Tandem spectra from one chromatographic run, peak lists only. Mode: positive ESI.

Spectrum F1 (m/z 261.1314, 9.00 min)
261.1314 (100), 189.1269 (17), 119.0898 (10), 219.8727 (10), 117.0564 (9), 181.0604 (9), 149.1322 (7)

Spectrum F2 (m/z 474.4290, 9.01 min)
151.0850 (100), 375.3379 (38), 152.0898 (16), 308.3050 (11), 376.2911 (8), 360.2072 (8), 332.2312 (7), 332.1908 (7), 153.0944 (7), 139.0479 (7), 310.3222 (6), 152.0642 (6), 376.3672 (6), 179.1315 (5), 136.9812 (5), 163.0150 (5), 360.2489 (5), 121.0825 (5), 150.0186 (5), 197.0760 (5), 270.2575 (5), 100.1167 (4), 350.3883 (4), 388.1887 (4), 333.2549 (4), 182.0925 (4), 241.1552 (4), 115.0581 (4), 472.3072 (4), 166.9964 (4), 165.1043 (4), 168.0151 (4), 225.1091 (4), 266.3045 (4), 457.2385 (4), 389.3384 (4)

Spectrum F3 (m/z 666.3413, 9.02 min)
351.2841 (100), 351.1899 (31), 352.2854 (22), 356.1248 (21), 352.2677 (20), 356.1522 (19), 499.3606 (18), 337.2375 (15), 189.1476 (12), 273.2502 (12), 358.0977 (11), 161.1486 (11), 664.0980 (11), 352.2186 (10), 352.3289 (10), 501.2362 (9), 189.1218 (9), 217.1624 (9), 337.3052 (9), 246.1474 (8), 610.3084 (8), 115.0737 (8), 405.2321 (8), 338.2124 (8), 622.0707 (8), 501.3522 (8), 244.2330 (7), 448.2749 (7), 131.0618 (7), 456.0264 (7), 353.2664 (7), 209.1386 (7), 253.1743 (7), 308.1586 (7), 416.3253 (7), 552.3541 (7)

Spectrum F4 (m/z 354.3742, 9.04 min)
352.3503 (100), 298.3116 (35), 169.9822 (28), 242.2448 (11), 130.1537 (9), 186.0403 (8), 270.2660 (8), 243.2431 (8), 352.2907 (7), 167.9671 (6), 152.0188 (6), 165.9833 (6), 168.9958 (6), 298.2073 (6), 335.2770 (6), 202.1954 (5), 298.2496 (5), 224.2495 (4), 299.3268 (4), 304.1829 (4), 130.8651 (4), 352.1386 (3)

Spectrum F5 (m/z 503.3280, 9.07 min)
251.0458 (100), 364.2859 (57), 365.2890 (31), 377.1907 (31), 346.2689 (30), 252.0507 (26), 318.2775 (23), 165.0907 (17), 347.2856 (17), 319.2762 (14), 373.3123 (8), 122.0570 (6), 109.1067 (6), 191.1263 (6), 503.3308 (5), 166.0896 (5), 121.1012 (5), 157.1101 (5), 366.2909 (5), 425.3164 (5), 153.0653 (5), 177.0848 (4), 123.1145 (4), 378.2141 (4), 177.0615 (4), 124.0683 (4), 137.0562 (4), 232.1329 (4), 140.0810 (4), 175.1143 (4), 251.1131 (4), 254.2693 (4), 375.3172 (4), 113.1220 (4), 241.1057 (4), 128.1107 (3)

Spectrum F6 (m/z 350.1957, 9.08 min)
167.9943 (100), 169.0002 (10), 169.9875 (8), 136.0222 (4)

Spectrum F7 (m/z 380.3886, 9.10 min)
256.2594 (100), 298.3049 (62), 199.9640 (49), 380.3862 (31), 299.3112 (11), 257.2672 (10), 166.9855 (7), 102.0881 (6), 213.9834 (5), 165.9759 (4), 156.1266 (4), 297.2889 (3)

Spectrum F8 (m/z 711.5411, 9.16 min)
299.2564 (100), 424.2695 (37), 369.2669 (36), 395.2652 (32), 299.2208 (27), 327.2481 (27), 350.2056 (20), 151.1436 (18), 95.0818 (18), 181.0964 (17), 368.2114 (17), 396.2633 (17), 109.0991 (16), 325.2838 (16), 395.3148 (16), 325.3016 (15), 109.0331 (14), 99.0306 (14), 378.2267 (13), 387.2737 (13), 210.0752 (13), 396.2978 (12), 409.2728 (12), 369.0463 (12), 183.0607 (12), 430.3453 (12), 544.2896 (12), 127.1328 (12), 159.0791 (11), 353.1649 (11), 480.3290 (11), 111.1144 (11), 327.2787 (11), 412.1802 (11), 369.3051 (11), 419.2994 (11)

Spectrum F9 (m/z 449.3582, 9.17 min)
449.3625 (100), 167.9916 (18), 337.2213 (16), 240.0731 (12), 138.0978 (10), 247.2139 (10), 340.2485 (10), 266.1061 (9), 269.2367 (8), 137.1244 (8), 194.1422 (8), 208.0386 (8), 135.1165 (7), 124.0686 (7), 219.2099 (7), 421.3145 (7), 127.1078 (7), 149.0252 (7), 106.0713 (7), 254.1130 (7), 359.0330 (7), 419.0850 (7), 192.0909 (7), 281.2172 (7), 109.1052 (6), 123.0790 (6), 293.1711 (6), 168.0506 (6), 167.0550 (6), 185.1227 (6), 203.1738 (6), 137.0390 (6), 447.3671 (6), 151.0564 (6), 238.0908 (6), 248.0922 (5)

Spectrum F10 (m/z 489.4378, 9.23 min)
364.3588 (100), 284.2923 (35), 365.3544 (20), 420.4162 (9), 282.2636 (9), 149.1307 (9), 97.1037 (7), 265.2454 (7), 151.0740 (7), 247.2352 (5), 126.0981 (5), 264.2813 (5), 135.1106 (5), 283.2906 (5), 486.4058 (5), 130.1590 (5), 114.0913 (5), 285.3155 (4), 282.3145 (4), 156.1329 (4), 421.4226 (4), 252.2192 (4), 100.0688 (4), 198.1847 (4), 205.1870 (3), 123.1136 (3), 151.0446 (3), 266.2319 (3), 347.1913 (3), 125.1270 (3), 167.9964 (3), 182.2060 (3), 391.3545 (3), 449.3679 (3)

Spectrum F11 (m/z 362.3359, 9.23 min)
167.9918 (100), 360.3098 (16), 153.1576 (13), 105.0669 (12), 168.9940 (11), 97.0973 (11), 137.0807 (11), 284.2623 (11), 128.0441 (10), 124.0948 (10), 280.2712 (10), 326.0873 (9), 209.1639 (9), 196.1694 (9), 125.0921 (8), 247.2272 (8), 114.1142 (7), 224.2259 (7), 237.0707 (7), 140.0669 (6), 212.1875 (6), 282.2773 (5), 321.1930 (4)

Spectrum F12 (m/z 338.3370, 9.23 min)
256.2647 (100), 338.3376 (20), 257.2603 (18), 336.3180 (5), 98.0603 (5), 159.1308 (4), 256.1829 (4), 258.2455 (4), 216.1557 (4), 224.1227 (4), 102.0949 (3), 217.0373 (3), 205.1833 (3)

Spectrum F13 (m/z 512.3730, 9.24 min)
480.3425 (100), 481.3429 (37), 452.3456 (35), 374.2944 (30), 152.0649 (29), 123.0813 (21), 362.2956 (17), 453.3454 (16), 151.0655 (11), 257.0867 (11), 450.3173 (9), 454.3506 (8), 375.2973 (8), 179.9877 (7), 240.0937 (7), 510.3483 (7), 139.0697 (6), 211.1037 (6), 510.3173 (6), 149.0563 (6), 482.3541 (6), 438.3254 (5), 345.2729 (5), 437.3311 (5), 148.0700 (5), 226.0879 (5), 107.0463 (5), 108.0552 (5), 421.3277 (5), 390.3057 (5), 299.1092 (4), 482.3060 (4), 242.1212 (4), 228.0997 (4), 230.1197 (4), 256.0897 (4)

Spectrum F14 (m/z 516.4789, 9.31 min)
446.4203 (100), 310.3005 (63), 447.4346 (42), 182.1770 (34), 311.3065 (34), 447.4027 (31), 251.0270 (22), 252.2213 (21), 310.3561 (21), 387.3315 (20), 252.2758 (20), 177.0866 (19), 310.2432 (19), 226.0755 (18), 251.0477 (17), 513.3640 (16), 182.1392 (15), 163.1406 (14), 362.3022 (14), 514.2616 (14), 183.1902 (14), 256.2547 (13), 95.0785 (13), 149.1182 (13), 481.2946 (13), 167.9792 (12), 251.0827 (12), 156.1355 (12), 253.2283 (12), 251.9847 (10), 170.1407 (10), 169.1223 (10), 242.0753 (10), 265.2386 (10), 514.4413 (10), 443.3641 (10)

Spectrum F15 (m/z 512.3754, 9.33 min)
512.3693 (100), 510.3834 (43), 284.0819 (42), 510.3495 (39), 438.3440 (38), 299.1188 (38), 284.1094 (38), 466.3206 (25), 300.1147 (22), 481.3629 (20), 480.3201 (17), 452.3868 (17), 285.0880 (14), 467.3495 (13), 479.3365 (13), 467.3067 (13), 480.3557 (12), 452.3259 (11), 510.4496 (11), 453.3330 (10), 438.4055 (10), 465.3043 (10), 285.1208 (10), 464.2940 (9), 481.4066 (9), 478.3138 (9), 496.3295 (9), 465.2679 (9), 482.3419 (9), 270.1140 (9), 465.4001 (9), 135.0754 (8), 439.3261 (8), 133.1160 (7), 226.0833 (7), 129.0458 (7)

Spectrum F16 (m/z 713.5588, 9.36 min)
397.2804 (100), 299.2444 (71), 299.2726 (57), 327.2710 (52), 109.0999 (47), 328.2686 (38), 123.1164 (37), 151.1530 (37), 111.1156 (35), 127.0453 (34), 369.2193 (28), 127.0337 (27), 398.2921 (24), 369.2688 (23), 137.1410 (22), 109.0289 (20), 325.2668 (18), 99.0346 (18), 97.1077 (17), 201.0564 (17), 395.2795 (17), 395.2606 (16), 300.2615 (16), 239.0700 (16), 95.0852 (16), 235.2435 (15), 253.2137 (15), 368.3781 (15), 225.2148 (15), 145.0420 (14), 183.0543 (14), 293.1693 (14), 99.0867 (14), 254.2526 (14), 383.2408 (14), 271.2324 (13)

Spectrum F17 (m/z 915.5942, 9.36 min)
913.6165 (100), 347.2564 (12), 346.2692 (10), 911.5963 (9), 191.1413 (8), 913.4323 (8), 331.1801 (7), 406.1936 (7), 526.0224 (7), 416.4427 (7), 298.1799 (7), 396.2806 (7), 283.1469 (7), 290.0952 (6), 329.2882 (6), 698.4472 (6), 415.3656 (6), 834.6453 (6), 138.1245 (6), 303.1361 (6), 913.8135 (6), 370.2750 (6), 462.3215 (6), 914.0923 (5), 117.0689 (5), 397.2817 (5), 411.2289 (5), 213.0680 (5), 282.1267 (5), 388.2240 (5), 753.6199 (5), 233.0982 (5), 869.0623 (5), 332.1918 (5), 342.1712 (5), 518.3295 (5)

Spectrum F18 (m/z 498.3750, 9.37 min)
207.1176 (100), 137.0390 (98), 129.0714 (48), 163.0589 (21), 105.0306 (16), 241.1026 (13), 130.0687 (11), 208.1157 (10), 496.3418 (9), 135.0242 (7), 208.1423 (7), 241.0720 (6), 495.3785 (6), 105.0704 (5), 209.1203 (5), 135.0031 (5), 257.0998 (5), 97.0941 (5), 347.2343 (5), 229.1086 (4), 179.0461 (4), 171.0188 (4), 380.7653 (4), 137.0879 (4), 121.0957 (4), 231.2079 (4), 139.0331 (4), 239.0889 (4), 120.0925 (4), 137.0083 (4), 138.0661 (4), 213.0809 (4), 431.4068 (3), 223.1784 (3), 242.0999 (3), 284.1222 (3)

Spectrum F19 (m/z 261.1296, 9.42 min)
194.8634 (100), 173.0779 (98), 259.1245 (83), 190.0764 (82), 137.0907 (80), 219.1577 (79), 203.0570 (65), 256.8844 (53)

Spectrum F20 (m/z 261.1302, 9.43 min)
261.1320 (100), 215.1617 (14), 228.1261 (13), 169.0835 (11), 173.1332 (11), 232.0923 (11), 136.1384 (9)

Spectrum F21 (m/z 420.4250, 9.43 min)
420.4262 (100), 149.1300 (25), 134.0984 (19), 337.2778 (17), 133.1034 (16), 195.0803 (16), 212.2116 (16), 177.1794 (15), 251.2647 (15), 418.2909 (15), 184.1682 (14), 254.2638 (14), 156.1472 (13), 156.0036 (13), 321.3125 (13), 114.0998 (12), 167.9858 (12), 248.1617 (12), 198.1776 (12), 241.2625 (12), 222.1365 (11), 340.2722 (11), 418.3411 (10), 336.2771 (10), 137.1341 (10), 268.2567 (8), 378.2842 (8), 284.9756 (7), 381.4565 (6), 338.2150 (6), 121.0881 (5), 304.3339 (5)

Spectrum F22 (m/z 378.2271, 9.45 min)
167.9973 (100), 169.0028 (18), 168.9754 (8), 124.0180 (8), 360.2457 (8), 97.1045 (8), 179.9941 (7), 135.0354 (7), 374.2643 (6), 123.0738 (6), 175.0993 (6), 297.2028 (6), 137.0589 (5), 375.2758 (5), 142.1629 (5), 298.3292 (5), 363.1948 (5), 311.3027 (4), 237.1651 (4), 376.2863 (4), 323.1515 (3), 376.3425 (3)

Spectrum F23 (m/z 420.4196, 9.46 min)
134.0950 (100), 167.9949 (89), 107.0692 (70), 114.0935 (64), 169.0027 (63), 338.3294 (62), 336.2731 (59), 280.2599 (58), 240.2390 (56), 268.2826 (55), 275.2670 (55), 309.2893 (54), 97.0635 (53), 156.1383 (53), 115.1163 (51), 97.0993 (50), 125.0923 (48), 137.1291 (47), 303.3040 (46), 195.0824 (46), 247.2309 (43), 193.1953 (43), 284.2459 (43), 380.9619 (42), 198.1785 (42), 340.3455 (42), 256.2841 (40), 226.2083 (40), 296.2607 (39), 320.3410 (38), 169.1373 (33), 231.1301 (32), 338.1748 (27), 262.3201 (23), 416.3841 (23), 418.3962 (22)

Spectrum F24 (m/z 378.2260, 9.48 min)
167.9982 (100), 168.9979 (33), 338.3704 (14), 135.1168 (13), 197.1502 (12), 168.9523 (12), 170.0049 (11), 256.2012 (10), 237.9984 (10), 326.3407 (10), 315.1105 (10), 167.8274 (10), 310.1648 (9), 161.1362 (9), 183.1145 (9), 170.1478 (8), 169.9808 (6), 265.2513 (4)

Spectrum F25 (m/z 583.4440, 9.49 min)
191.0023 (100), 247.0652 (71), 557.9991 (34), 327.0661 (20), 557.9531 (16), 209.1407 (13), 557.9138 (12), 475.8739 (12), 111.0618 (12), 169.0833 (11), 260.2372 (11), 192.0139 (10), 332.1202 (10), 156.1230 (10), 227.0928 (10), 207.1674 (9), 248.9772 (9), 145.0987 (9), 567.3546 (9), 399.3220 (8), 188.1240 (8), 193.9702 (8), 151.1389 (8), 111.1180 (8), 186.9670 (8), 265.2502 (8), 193.0575 (7), 454.2337 (7), 476.0192 (7), 581.3558 (7), 215.0442 (7), 281.2955 (7), 102.9964 (7), 137.1345 (7), 510.2127 (7), 191.9719 (7)

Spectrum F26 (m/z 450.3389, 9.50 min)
450.3388 (100), 240.1015 (36), 227.0921 (12), 167.9948 (7), 435.3164 (6), 239.0913 (6), 168.9990 (5), 254.1123 (4), 280.1285 (4), 241.0940 (4), 106.0654 (3), 175.1570 (3), 123.0348 (3), 119.0651 (3), 211.1097 (3), 174.0950 (3), 212.0849 (2), 115.9590 (2), 121.0935 (2), 432.3195 (2), 436.3045 (2), 187.0722 (2), 282.1437 (2), 161.0899 (2), 166.1641 (2), 376.2629 (2), 211.0948 (2), 264.1151 (2), 268.1165 (2), 354.7371 (2), 193.1993 (2), 377.2625 (2), 295.1997 (2), 307.2037 (2), 406.3057 (2), 231.9767 (2)

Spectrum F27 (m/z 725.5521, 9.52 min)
313.2725 (100), 395.2792 (90), 290.1360 (34), 341.2635 (33), 314.2825 (28), 137.1340 (27), 308.1497 (27), 109.0309 (26), 340.2095 (24), 725.5542 (19), 325.2808 (18), 233.2230 (17), 251.0884 (17), 95.0865 (17), 251.2296 (17), 123.1124 (16), 97.0994 (16), 151.1501 (16), 99.0423 (15), 201.0703 (15), 129.0563 (13), 97.0281 (13), 309.1452 (12), 221.2229 (12), 183.0691 (12), 483.3071 (11), 177.1641 (11), 396.2854 (11), 353.2691 (11), 280.1616 (10), 412.2759 (10), 339.2447 (10), 561.2563 (9), 210.0675 (9), 101.0536 (9), 103.0432 (9)

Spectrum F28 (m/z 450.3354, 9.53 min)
450.3360 (100), 240.0985 (35), 227.0925 (19), 241.1050 (11), 435.3113 (10), 228.0989 (4), 239.0930 (4), 167.9948 (4), 254.1209 (3), 226.0883 (3), 120.0900 (2), 365.2285 (2), 212.1021 (2), 148.0795 (2), 337.2044 (2), 264.1426 (2), 171.1229 (2), 162.1334 (2), 329.2638 (2), 253.1194 (1), 392.2768 (1), 296.1547 (1), 281.1322 (1), 161.0815 (1), 391.2299 (1), 342.2601 (1), 266.1342 (1), 309.2340 (1), 276.2079 (1), 136.0720 (1), 401.4089 (1), 286.2345 (1), 330.2783 (1), 398.3813 (1), 435.3856 (1), 437.3074 (1)

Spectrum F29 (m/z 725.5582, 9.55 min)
313.2756 (100), 137.1316 (60), 395.2792 (39), 123.1180 (28), 396.2840 (24), 341.2670 (23), 151.1472 (22), 127.0380 (22), 325.2783 (22), 725.5680 (21), 99.0415 (21), 666.5322 (20), 183.0626 (19), 383.2285 (18), 424.2611 (17), 109.0258 (15), 95.0817 (13), 108.0558 (13), 512.3521 (12), 554.4113 (11), 210.0779 (11), 356.3053 (10), 397.2928 (10), 668.5429 (10), 513.3605 (10), 148.1079 (10), 233.2212 (9), 234.2237 (9), 244.1358 (9), 442.2799 (9), 250.1397 (8), 262.1382 (8), 400.0902 (8), 310.2432 (8), 191.1875 (8), 382.2267 (8)

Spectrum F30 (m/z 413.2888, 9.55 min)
256.2621 (100), 257.2643 (44), 411.3843 (24), 167.9975 (15), 284.2865 (14), 231.2089 (13), 237.1303 (12), 233.2276 (11), 95.0846 (11), 393.3595 (11), 170.0069 (11), 139.1395 (10), 271.2571 (10), 270.2734 (9), 251.2358 (9), 97.0279 (9), 151.1601 (9), 195.1738 (8), 355.1168 (6), 137.1311 (6), 411.3438 (5), 258.9130 (4)

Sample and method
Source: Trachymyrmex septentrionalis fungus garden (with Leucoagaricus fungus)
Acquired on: maXis
Study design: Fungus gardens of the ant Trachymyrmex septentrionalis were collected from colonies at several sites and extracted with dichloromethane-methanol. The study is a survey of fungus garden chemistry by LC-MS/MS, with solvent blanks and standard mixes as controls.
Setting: North Carolina (colony collection site)
Health: healthy
Material: fungus garden
Method: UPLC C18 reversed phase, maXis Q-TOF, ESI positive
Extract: dichloromethane-methanol 2:1
Latitude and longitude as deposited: 34.39 N, 79.00 W
Project: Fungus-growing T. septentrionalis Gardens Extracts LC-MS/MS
